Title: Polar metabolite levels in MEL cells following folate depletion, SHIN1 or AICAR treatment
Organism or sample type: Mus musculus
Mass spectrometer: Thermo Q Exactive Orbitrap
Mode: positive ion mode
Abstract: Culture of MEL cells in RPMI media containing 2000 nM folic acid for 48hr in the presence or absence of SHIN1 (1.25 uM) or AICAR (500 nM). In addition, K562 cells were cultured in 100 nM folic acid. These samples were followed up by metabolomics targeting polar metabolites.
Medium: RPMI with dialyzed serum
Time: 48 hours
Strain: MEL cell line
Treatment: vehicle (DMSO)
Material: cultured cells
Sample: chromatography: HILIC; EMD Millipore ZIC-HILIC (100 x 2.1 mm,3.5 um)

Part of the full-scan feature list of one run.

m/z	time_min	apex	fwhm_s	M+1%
301.055	3.68	3.2e5	6	-
288.060	3.68	2.8e5	6	-
332.145	3.68	2.4e5	20	-
126.055	3.70	1.0e6	17	-
315.082	3.70	5.9e5	4	-
233.121	3.70	5.0e5	9	-
314.146	3.70	4.9e5	5	-
298.108	3.70	3.8e5	7	-
287.056	3.73	1.9e6	13	-
305.142	3.73	1.2e6	11	12
242.064	3.73	9.2e5	16	-
280.103	3.73	8.0e5	48	23
185.084	3.73	7.7e5	9	-
369.043	3.73	7.2e5	15	22
160.108	3.73	7.1e5	14	-
216.019	3.73	5.7e5	13	-
91.717	3.73	5.4e5	16	-
299.135	3.73	5.1e5	10	-
199.035	3.73	4.9e5	26	-
221.085	3.73	4.6e5	26	-
178.059	3.73	3.6e5	16	-
285.089	3.73	2.6e5	4	-
318.054	3.73	2.3e5	4	-
113.078	3.75	1.8e6	11	-
171.085	3.75	8.0e5	14	-
375.090	3.75	5.2e5	20	-
365.091	3.75	3.6e5	17	7
358.075	3.75	3.0e5	9	-
233.077	3.75	2.8e5	26	-
353.108	3.75	2.6e5	24	-
704.523	3.75	2.5e5	7	-
276.119	3.75	2.5e5	4	-
113.058	3.77	9.1e5	4	-
114.077	3.77	8.7e5	16	-
139.067	3.77	3.9e5	10	-
191.049	3.77	3.7e5	11	-
211.072	3.77	3.5e5	40	-
169.097	3.77	3.3e5	6	-
377.146	3.77	2.5e5	7	-
139.050	3.80	2.1e6	26	-
